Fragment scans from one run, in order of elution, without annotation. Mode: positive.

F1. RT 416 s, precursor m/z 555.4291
**above 50% of base peak** 255.2307
**10-50%** 256.2336, 537.4003
**below 10%** 89.0577, 133.0842, 538.4028, 555.4312

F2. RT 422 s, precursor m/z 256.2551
**above 50% of base peak** 85.1024, 102.0880, 214.2510
**10-50%** 121.0659, 121.0994, 215.2468, 240.2324

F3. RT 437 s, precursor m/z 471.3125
**above 50% of base peak** 133.0820, 149.0965, 172.1397, 283.1817, 307.2597, 469.3070
**10-50%** 111.1122, 131.0618, 136.1179, 171.0134, 189.1287, 219.2109, 232.1146, 273.0385, 289.1522, 291.2748, 355.2154, 385.7391, 401.1888, 404.3216, 468.3648, 469.2523

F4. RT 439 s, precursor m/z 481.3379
**above 50% of base peak** 283.2629
**10-50%** 89.0575, 133.0832, 177.1111, 284.2639, 479.3327
**below 10%** 87.0406, 97.0993, 117.0880, 124.0800, 131.0645, 146.0946, 175.0931, 178.1155, 195.1213, 199.1296, 221.1368, 265.1644, 269.2458, 283.1650, 285.2728

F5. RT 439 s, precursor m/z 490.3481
**above 50% of base peak** 283.2608
**10-50%** 133.0834, 171.1351, 284.2627
**below 10%** 89.0577, 95.0857, 103.0348, 109.0992, 123.1169, 172.1398, 177.1123, 188.1030, 199.1682, 240.2444, 255.2282, 377.2109, 487.3379, 488.2932

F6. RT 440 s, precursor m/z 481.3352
**above 50% of base peak** 283.2615
**10-50%** 89.0578, 133.0842, 177.1087, 284.2663
**below 10%** 123.1125, 155.0994, 221.1375, 239.2391, 285.2678, 479.3316

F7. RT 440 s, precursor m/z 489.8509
**above 50% of base peak** 283.2621
**10-50%** 89.0566, 133.0847, 284.2646
**below 10%** 87.0419, 171.1384, 177.1103, 188.0990, 199.1692, 221.1363, 239.2352, 255.2287, 285.2688, 488.2974

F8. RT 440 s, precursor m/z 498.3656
**above 50% of base peak** 283.2625
**10-50%** 284.2646
**below 10%** 85.0984, 89.0570, 97.1003, 109.0984, 133.0862, 210.1163, 221.1360, 239.2344, 261.2574, 285.2599, 492.3347, 492.8343

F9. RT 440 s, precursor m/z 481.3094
**above 50% of base peak** 283.2619, 481.3070
**10-50%** 89.0581, 133.0837, 284.2661
**below 10%** 87.0417, 95.0835, 131.0672, 155.0969, 177.1099, 199.1212, 221.1354, 239.2365, 285.2700, 479.3342

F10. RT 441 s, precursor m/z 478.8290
**above 50% of base peak** 283.2620
**10-50%** 89.0585, 133.0836, 284.2638
**below 10%** 87.0420, 95.0865, 97.0996, 123.1157, 177.1111, 239.2303, 351.2023

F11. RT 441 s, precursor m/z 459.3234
**above 50% of base peak** 283.2619
**10-50%** 89.0570, 133.0842, 177.1092, 284.2638, 457.3472
**below 10%** 87.0425, 95.0849, 117.0960, 131.0691, 221.1372, 285.2686, 307.2578

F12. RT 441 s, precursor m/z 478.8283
**above 50% of base peak** 283.2619
**10-50%** 89.0582, 133.0847, 284.2645
**below 10%** 177.1101, 239.2341

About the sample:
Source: Homo sapiens
Mass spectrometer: maXis impact HD
Extract: 90% ethanol-water
Method: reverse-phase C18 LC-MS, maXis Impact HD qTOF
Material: stool (fecal swab)
Title: American Gut Phase 1 - Metabolomics
Keywords: human, stool, fecal, metabolome
